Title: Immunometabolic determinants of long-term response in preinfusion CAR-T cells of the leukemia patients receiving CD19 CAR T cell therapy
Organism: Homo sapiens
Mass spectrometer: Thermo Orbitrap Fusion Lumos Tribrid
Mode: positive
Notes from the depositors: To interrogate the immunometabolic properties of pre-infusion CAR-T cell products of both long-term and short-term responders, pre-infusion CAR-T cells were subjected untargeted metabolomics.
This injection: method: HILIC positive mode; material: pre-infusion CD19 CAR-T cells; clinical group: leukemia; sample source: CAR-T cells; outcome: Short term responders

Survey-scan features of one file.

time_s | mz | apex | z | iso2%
569 | 123.0553 | 7.8e5 | - | -
571 | 142.9481 | 5.5e5 | - | -
571 | 96.0443 | 4.3e5 | - | -
571 | 640.0452 | 2.0e5 | 1 | -
571 | 236.9571 | 4.0e5 | - | -
571 | 262.9070 | 3.4e5 | - | -
571 | 315.8895 | 1.0e5 | - | -
571 | 372.8397 | 8.7e4 | - | -
572 | 427.0952 | 1.1e5 | - | -
573 | 87.0917 | 5.8e5 | - | -
573 | 236.9983 | 1.1e5 | - | -
574 | 275.9346 | 3.3e5 | - | -
574 | 111.0552 | 2.8e5 | - | -
574 | 238.9525 | 1.6e5 | - | -
574 | 430.8619 | 1.3e5 | - | -
574 | 195.9683 | 1.1e5 | - | -
574 | 452.8439 | 9.6e4 | - | -
575 | 405.0096 | 1.4e5 | - | -
575 | 256.8900 | 9.3e4 | - | -
575 | 123.0553 | 7.8e5 | - | -
576 | 74.0964 | 9.0e5 | - | -
576 | 218.9843 | 3.2e5 | - | -
576 | 202.9942 | 2.1e5 | - | -
576 | 332.8851 | 1.9e5 | - | -
576 | 177.9577 | 1.2e5 | - | -
577 | 354.8670 | 1.5e5 | - | -
577 | 613.1588 | 1.2e5 | - | -
578 | 157.9746 | 6.9e5 | - | -
578 | 458.8481 | 1.0e5 | - | -
579 | 139.9879 | 5.7e5 | - | -
579 | 379.9160 | 2.1e5 | - | -
579 | 338.8895 | 1.3e5 | - | -
579 | 414.8845 | 3.1e5 | - | -
580 | 357.9341 | 4.1e5 | - | -
580 | 141.9833 | 2.1e5 | - | -
580 | 159.9700 | 3.0e5 | - | -
580 | 334.9181 | 1.2e5 | - | -
580 | 436.8663 | 1.1e5 | - | -
580 | 221.0173 | 1.0e5 | - | -
581 | 281.9391 | 3.0e5 | - | -
581 | 220.9673 | 1.4e5 | - | -
581 | 123.0553 | 7.8e5 | - | -
581 | 277.9677 | 2.7e5 | - | -
581 | 160.0455 | 2.5e5 | - | -
581 | 300.9842 | 2.3e5 | - | -
581 | 319.9695 | 1.8e5 | - | -
582 | 316.9075 | 1.7e5 | - | -
582 | 137.0709 | 1.3e5 | - | -
582 | 165.0590 | 1.0e5 | - | -
583 | 74.0964 | 8.7e5 | - | -
583 | 345.0184 | 3.8e5 | 1 | 30
583 | 123.0403 | 2.6e5 | - | -
583 | 223.0025 | 2.4e5 | - | -
583 | 259.9571 | 9.4e5 | - | -
583 | 266.0361 | 8.4e5 | 1 | -
583 | 183.0616 | 6.8e5 | 1 | -
583 | 202.0562 | 3.8e5 | - | -
583 | 282.0137 | 3.7e5 | - | -
583 | 175.9853 | 3.1e5 | - | -
583 | 125.0251 | 2.8e5 | - | -
583 | 185.0464 | 2.5e5 | - | -
583 | 275.0249 | 1.5e5 | - | -
583 | 337.9422 | 1.0e5 | - | -
584 | 307.0628 | 6.7e5 | 1 | -
584 | 303.9920 | 3.0e5 | 1 | -
584 | 240.0120 | 2.8e5 | - | -
584 | 223.9989 | 2.8e5 | - | -
584 | 200.0047 | 2.4e5 | - | -
584 | 267.0478 | 2.0e5 | - | -
584 | 307.0128 | 1.9e5 | 1 | -
584 | 261.9546 | 1.5e5 | - | -
584 | 359.9584 | 1.4e5 | 1 | -
584 | 177.9808 | 1.3e5 | - | -
584 | 344.9684 | 1.1e5 | - | -
584 | 324.0153 | 1.1e5 | - | -
584 | 284.0467 | 5.9e5 | 1 | 28
584 | 299.9865 | 4.9e5 | - | -
584 | 186.0431 | 2.8e5 | - | -
584 | 420.9302 | 2.0e5 | 1 | -
584 | 179.9908 | 1.8e5 | - | -
584 | 341.9477 | 1.3e5 | - | -
585 | 144.0325 | 5.1e5 | - | -
585 | 322.0026 | 2.7e5 | - | -
585 | 382.9742 | 2.5e5 | 1 | -
585 | 301.9827 | 2.5e5 | - | -
585 | 138.0274 | 2.4e5 | - | -
585 | 268.0336 | 2.4e5 | - | -
585 | 202.0001 | 2.1e5 | - | -
585 | 282.9885 | 1.6e5 | - | -
586 | 143.0357 | 4.5e5 | - | -
586 | 243.9834 | 2.9e5 | - | -
586 | 477.8802 | 1.1e5 | - | -
587 | 309.0604 | 1.9e5 | 1 | -
587 | 247.0042 | 1.8e5 | - | -
587 | 185.0591 | 1.4e5 | - | -
587 | 305.9896 | 9.3e4 | - | -
587 | 74.0964 | 8.6e5 | - | -
587 | 165.0590 | 8.6e4 | - | -
589 | 161.9799 | 9.8e4 | - | -
589 | 123.0553 | 8.8e5 | - | -
589 | 74.0964 | 8.0e5 | - | -
589 | 260.9581 | 1.4e5 | - | -
592 | 87.0916 | 6.2e5 | - | -
592 | 74.0964 | 8.3e5 | - | -
595 | 74.0964 | 7.7e5 | - | -
597 | 87.0917 | 6.4e5 | - | -
600 | 87.0916 | 6.1e5 | - | -
601 | 96.0443 | 4.6e5 | - | -
602 | 123.0553 | 9.6e5 | - | -
606 | 74.0964 | 7.2e5 | - | -
608 | 87.0917 | 6.7e5 | - | -
608 | 90.0913 | 4.9e5 | - | -
608 | 127.0866 | 4.1e5 | 1 | -
609 | 74.0964 | 6.9e5 | - | -
609 | 83.0603 | 4.4e5 | - | -
609 | 111.0552 | 3.1e5 | - | -
613 | 101.1073 | 2.5e5 | - | -
614 | 74.0964 | 7.0e5 | 1 | -
614 | 111.0552 | 3.0e5 | - | -
615 | 104.0706 | 3.6e5 | - | -
615 | 96.0443 | 4.6e5 | - | -
618 | 87.0917 | 6.9e5 | - | -
618 | 111.0552 | 3.2e5 | - | -
618 | 137.0709 | 1.6e5 | - | -
620 | 90.0913 | 5.1e5 | - | -
621 | 74.0964 | 6.2e5 | - | -
622 | 96.0443 | 4.4e5 | - | -
623 | 87.0917 | 6.9e5 | - | -
626 | 96.0443 | 4.2e5 | - | -
631 | 87.0917 | 6.7e5 | - | -
632 | 74.0964 | 5.7e5 | 1 | -
632 | 371.3156 | 1.2e5 | - | -
635 | 262.9070 | 1.9e5 | - | -
635 | 96.0443 | 4.7e5 | - | -
635 | 83.0603 | 4.0e5 | - | -
636 | 204.9947 | 1.5e5 | - | -
637 | 87.0917 | 7.1e5 | - | -
637 | 129.1022 | 4.4e5 | - | -
637 | 165.9653 | 1.1e5 | - | -
638 | 83.0603 | 3.8e5 | - | -
640 | 327.0083 | 3.5e5 | - | -
641 | 87.0917 | 7.1e5 | - | -
641 | 111.0552 | 3.3e5 | - | -
642 | 74.0964 | 6.2e5 | - | -
643 | 139.0502 | 9.9e4 | - | -
645 | 126.0550 | 3.7e5 | - | -
646 | 90.0913 | 5.9e5 | - | -
646 | 96.0443 | 5.1e5 | - | -
647 | 127.0502 | 8.9e4 | - | -
649 | 98.0713 | 1.0e5 | - | -
649 | 113.0709 | 3.7e5 | - | -
650 | 74.0964 | 6.6e5 | 1 | -
651 | 96.0443 | 5.4e5 | - | -
651 | 280.9542 | 9.1e4 | - | -
652 | 163.1329 | 1.4e5 | - | -
653 | 125.0709 | 3.5e5 | - | -
653 | 100.0757 | 3.7e5 | - | -
653 | 154.9774 | 2.0e5 | - | -
656 | 96.0443 | 5.9e5 | 1 | -
657 | 129.1022 | 5.2e5 | - | -
657 | 175.0012 | 1.6e5 | - | -
658 | 74.0964 | 6.6e5 | - | -
658 | 137.0709 | 1.7e5 | - | -
659 | 87.0917 | 8.8e5 | - | -
659 | 329.0054 | 3.6e5 | - | -
659 | 196.0040 | 1.2e5 | - | -
660 | 90.0913 | 6.4e5 | 1 | -
660 | 83.0603 | 4.6e5 | - | -
660 | 96.0443 | 5.8e5 | - | -
660 | 127.0866 | 4.9e5 | - | -
662 | 74.0964 | 6.6e5 | - | -
662 | 96.0443 | 6.1e5 | - | -
664 | 291.9071 | 1.6e5 | - | -
664 | 132.1019 | 2.2e5 | - | -
667 | 87.0917 | 9.1e5 | - | -
668 | 96.0443 | 5.8e5 | - | -
668 | 153.0659 | 1.3e5 | - | -
669 | 96.0443 | 6.1e5 | - | -
670 | 74.0964 | 6.6e5 | - | -
670 | 90.0913 | 6.5e5 | - | -
670 | 129.1022 | 5.4e5 | - | -
671 | 149.0710 | 1.3e5 | - | -
671 | 171.0764 | 1.2e5 | - | -
672 | 157.0972 | 2.7e5 | - | -
672 | 275.9346 | 3.9e5 | - | -
672 | 161.0920 | 1.4e5 | - | -
672 | 234.9567 | 1.1e5 | - | -
673 | 83.0603 | 5.4e5 | - | -
673 | 189.1235 | 1.3e5 | - | -
673 | 139.0866 | 1.2e5 | - | -
673 | 139.0502 | 9.8e4 | - | -
673 | 90.0913 | 7.2e5 | - | -
673 | 141.1022 | 1.2e5 | - | -
673 | 134.0713 | 1.1e5 | - | -
674 | 87.0917 | 9.3e5 | - | -
674 | 125.0557 | 1.4e5 | - | -
674 | 332.8851 | 1.3e5 | - | -
675 | 104.0706 | 4.3e5 | - | -
675 | 315.9641 | 1.6e5 | - | -
675 | 256.8899 | 1.5e5 | - | -
675 | 112.0757 | 1.1e5 | - | -
675 | 354.8669 | 1.4e5 | - | -
675 | 135.0553 | 1.0e5 | - | -
676 | 177.9577 | 2.2e5 | - | -
677 | 218.9843 | 5.7e5 | - | -
677 | 247.0076 | 8.7e4 | - | -
677 | 100.0757 | 4.0e5 | - | -
677 | 104.9923 | 1.5e5 | - | -
678 | 237.9789 | 3.8e5 | - | -
678 | 198.9895 | 9.9e4 | - | -
678 | 95.0184 | 8.8e4 | - | -
679 | 87.0917 | 9.3e5 | - | -
679 | 96.0443 | 6.3e5 | - | -
679 | 88.0757 | 2.4e5 | - | -
679 | 141.0052 | 2.0e5 | - | -
679 | 338.9676 | 1.2e5 | - | -
679 | 116.9858 | 1.1e5 | - | -
679 | 256.9646 | 1.1e5 | - | -
679 | 201.0265 | 9.5e4 | - | -
679 | 100.0393 | 9.4e4 | - | -
680 | 113.0709 | 5.0e5 | - | -
680 | 185.0922 | 2.4e5 | - | -
680 | 193.0640 | 9.9e4 | - | -
680 | 177.0071 | 9.0e4 | - | -
680 | 90.0913 | 7.3e5 | 1 | -
680 | 74.0964 | 7.0e5 | - | -
681 | 167.0815 | 1.3e5 | - | -
681 | 199.0391 | 1.2e5 | - | -
681 | 112.9784 | 1.0e5 | - | -
681 | 248.1062 | 8.7e4 | - | -
682 | 331.0024 | 1.2e5 | - | -
682 | 170.0812 | 8.9e4 | - | -
682 | 114.0661 | 2.2e5 | - | -
683 | 143.0815 | 3.4e5 | - | -
683 | 218.9343 | 2.3e5 | - | -
683 | 139.0179 | 1.1e5 | - | -
683 | 127.0866 | 5.4e5 | - | -
683 | 195.9683 | 2.3e5 | - | -
683 | 335.9470 | 1.4e5 | - | -
683 | 181.0972 | 9.1e4 | - | -
684 | 262.9816 | 2.0e5 | - | -
685 | 90.0913 | 7.4e5 | - | -
686 | 74.0964 | 6.7e5 | - | -
686 | 96.0443 | 6.6e5 | 1 | -
686 | 83.0603 | 5.2e5 | - | -
686 | 151.0965 | 2.5e5 | - | -
686 | 74.0600 | 1.5e5 | - | -
686 | 253.9513 | 1.0e5 | - | -
686 | 185.0215 | 8.7e4 | - | -
686 | 86.0600 | 2.9e5 | - | -
686 | 313.9637 | 1.4e5 | - | -
687 | 180.9785 | 5.4e5 | - | -
687 | 173.9848 | 1.9e5 | - | -
687 | 98.9752 | 1.9e5 | - | -
687 | 193.9301 | 1.3e5 | - | -
687 | 154.0050 | 1.1e5 | - | -
687 | 197.0009 | 8.9e5 | 1 | -
687 | 145.1336 | 7.0e5 | - | -
687 | 113.0709 | 5.1e5 | - | -
687 | 297.9913 | 3.7e5 | - | -
687 | 101.1073 | 3.6e5 | - | -
687 | 132.1212 | 2.7e5 | - | -
687 | 155.0815 | 2.7e5 | - | -
687 | 199.9990 | 2.5e5 | - | -
687 | 97.9913 | 2.2e5 | - | -
687 | 215.1391 | 1.7e5 | - | -
687 | 158.9725 | 1.5e5 | - | -
687 | 115.1229 | 1.2e5 | - | -
687 | 159.1492 | 1.1e5 | - | -
687 | 234.9069 | 1.1e5 | - | -
687 | 124.0586 | 1.1e5 | - | -
687 | 153.9789 | 8.9e4 | - | -
688 | 111.0552 | 4.9e5 | - | -
688 | 89.0709 | 1.1e5 | - | -
688 | 305.9672 | 9.2e4 | - | -
689 | 196.9510 | 1.4e5 | - | -
689 | 163.9684 | 1.7e5 | - | -
689 | 143.9948 | 1.1e5 | - | -
690 | 124.0868 | 2.4e5 | - | -
690 | 103.0866 | 1.2e5 | - | -
690 | 93.0214 | 2.6e5 | - | -
690 | 119.0604 | 1.0e5 | - | -
691 | 145.0972 | 5.8e5 | - | -
691 | 201.1234 | 4.5e5 | 1 | -
691 | 137.0709 | 2.3e5 | - | -
691 | 114.1106 | 1.7e5 | - | -
691 | 171.1128 | 1.2e5 | - | -
691 | 96.0443 | 6.7e5 | - | -
691 | 187.1442 | 1.4e5 | - | -
691 | 199.1693 | 1.2e5 | - | -
692 | 143.1179 | 1.9e5 | - | -
692 | 85.0760 | 1.6e5 | - | -
692 | 129.1022 | 6.0e5 | 1 | -
692 | 113.0709 | 4.8e5 | - | -
692 | 143.0815 | 3.5e5 | - | -
692 | 72.0443 | 2.0e5 | - | -
692 | 137.0589 | 1.4e5 | - | -
692 | 173.0921 | 1.3e5 | - | -
692 | 175.1077 | 1.0e5 | - | -
692 | 136.0641 | 9.1e4 | - | -
693 | 126.0550 | 5.0e5 | - | -
693 | 137.0651 | 3.9e5 | - | -
693 | 109.0760 | 2.0e5 | - | -
693 | 114.0549 | 1.9e5 | - | -
693 | 214.9876 | 1.7e5 | - | -
693 | 116.1069 | 1.1e5 | - | -
693 | 174.1318 | 1.1e5 | - | -
694 | 128.0706 | 1.1e5 | - | -
694 | 96.0443 | 5.9e5 | - | -
694 | 178.0724 | 8.6e4 | - | -
695 | 162.0761 | 1.2e5 | - | -
695 | 116.0899 | 9.3e4 | - | -
695 | 90.0913 | 6.6e5 | 1 | -
695 | 187.1078 | 3.1e5 | - | -
695 | 125.0364 | 2.0e5 | - | -
695 | 242.9826 | 1.9e5 | - | -
695 | 482.4051 | 9.0e4 | - | -
696 | 127.0866 | 5.0e5 | - | -
696 | 139.0179 | 1.1e5 | - | -
696 | 99.0916 | 1.0e5 | - | -
696 | 256.3000 | 1.2e5 | - | -
696 | 290.2692 | 1.0e5 | - | -
697 | 274.2742 | 3.5e5 | 1 | -
697 | 438.3790 | 9.5e4 | - | -
697 | 74.0964 | 7.0e5 | - | -
697 | 149.0234 | 9.5e4 | - | -
698 | 150.0914 | 1.6e5 | - | -
698 | 142.1590 | 1.0e5 | - | -
698 | 172.1332 | 1.0e5 | - | -
698 | 199.1078 | 9.9e4 | - | -
698 | 214.2529 | 9.4e4 | - | -
698 | 200.2373 | 9.1e4 | - | -
699 | 87.0916 | 8.0e5 | - | -
699 | 187.2250 | 7.6e5 | 1 | -
699 | 137.0708 | 1.7e5 | - | -
700 | 120.0556 | 1.0e5 | - | -
700 | 131.1623 | 1.5e5 | - | -
700 | 391.2844 | 1.5e5 | 1 | -
701 | 87.0916 | 6.3e5 | - | -
703 | 96.0443 | 5.1e5 | - | -
703 | 98.0712 | 1.2e5 | - | -
704 | 74.0964 | 6.9e5 | - | -
704 | 83.0603 | 4.8e5 | - | -
707 | 137.0709 | 1.3e5 | - | -
707 | 83.0603 | 4.7e5 | - | -
708 | 87.0916 | 5.3e5 | - | -
708 | 262.9070 | 2.2e5 | - | -
710 | 87.0916 | 5.0e5 | - | -
711 | 663.4536 | 8.3e5 | 1 | 14
711 | 142.9481 | 5.4e5 | - | -
712 | 236.9983 | 1.9e5 | - | -
713 | 74.0964 | 7.0e5 | - | -
713 | 680.4799 | 1.9e5 | - | -
714 | 111.0552 | 2.7e5 | - | -
715 | 74.0964 | 6.5e5 | - | -
715 | 104.0706 | 2.9e5 | - | -
715 | 241.0234 | 1.1e5 | - | -
717 | 74.0964 | 6.6e5 | 1 | -
717 | 266.1729 | 1.3e5 | - | -
718 | 74.0964 | 6.1e5 | - | -
718 | 111.0552 | 2.9e5 | - | -
719 | 164.9300 | 1.8e5 | - | -
722 | 83.0603 | 5.2e5 | - | -
723 | 87.0916 | 3.8e5 | - | -
723 | 74.0964 | 6.6e5 | - | -
725 | 124.0869 | 3.0e5 | - | -
725 | 85.0760 | 2.1e5 | - | -
727 | 124.0865 | 2.6e5 | - | -
730 | 87.0916 | 3.7e5 | - | -
732 | 124.0869 | 5.7e5 | - | -
732 | 98.0712 | 4.3e5 | - | -
732 | 85.0760 | 3.6e5 | - | -
733 | 83.0603 | 5.0e5 | 1 | -
733 | 111.0552 | 2.6e5 | - | -
735 | 74.0964 | 7.0e5 | - | -
735 | 124.0869 | 4.9e5 | - | -
739 | 124.0869 | 4.1e5 | - | -
739 | 85.0760 | 2.9e5 | - | -
739 | 98.0712 | 2.7e5 | - | -
743 | 124.0869 | 3.6e5 | - | -
744 | 83.0603 | 5.3e5 | - | -
746 | 124.0869 | 3.4e5 | - | -
746 | 81.0447 | 3.0e5 | - | -
748 | 124.0869 | 3.8e5 | - | -
748 | 98.0712 | 3.3e5 | - | -
748 | 107.9668 | 1.0e5 | - | -
748 | 162.9069 | 9.6e4 | - | -
749 | 74.0964 | 6.6e5 | - | -
750 | 124.0869 | 8.8e5 | - | -
751 | 83.0603 | 5.2e5 | - | -
755 | 74.0964 | 6.9e5 | - | -
756 | 98.0712 | 9.5e5 | - | -
756 | 83.0603 | 6.3e5 | - | -
756 | 110.0712 | 1.7e5 | - | -
758 | 114.0913 | 3.3e5 | - | -
763 | 119.0815 | 9.5e4 | - | -
763 | 86.0838 | 9.5e4 | - | -
764 | 131.1178 | 7.6e5 | - | -
768 | 115.0865 | 4.7e5 | - | -
768 | 131.1178 | 7.0e5 | - | -
